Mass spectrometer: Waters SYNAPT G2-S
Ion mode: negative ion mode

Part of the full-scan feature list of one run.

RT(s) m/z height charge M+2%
260 407.819 1.3e2 - -
261 365.885 5.0e2 - -
261 285.909 3.9e2 - -
261 506.773 3.7e2 - -
261 335.888 3.4e2 - -
261 492.806 3.3e2 - -
261 469.820 2.4e2 - -
261 164.894 1.9e2 - -
261 328.904 1.5e2 - -
263 322.891 4.0e2 - -
263 232.074 3.9e2 - -
263 359.868 3.8e2 - -
263 401.833 3.7e2 - -
263 467.964 2.1e2 - -
264 268.870 4.4e2 - -
264 287.889 3.2e2 - -
264 309.857 3.1e2 - -
264 427.855 2.8e2 - -
264 945.264 2.8e2 - -
264 370.053 2.7e2 - -
264 435.852 2.5e2 - -
265 428.795 4.6e2 - -
265 401.829 2.8e2 - -
265 266.828 2.1e2 - -
266 262.857 4.8e2 - -
266 443.865 3.0e2 - -
266 609.168 2.1e2 - -
266 994.291 2.0e2 - -
266 102.971 1.9e2 - -
268 193.996 3.4e2 - -
268 148.900 3.0e2 - -
268 437.849 2.8e2 - -
268 244.880 2.5e2 - -
268 180.917 2.2e2 - -
268 216.854 1.9e2 - -
268 191.946 1.4e2 - -
270 294.830 6.4e2 - -
270 241.881 4.8e2 - -
271 304.921 4.0e2 - -
271 440.889 4.0e2 - -
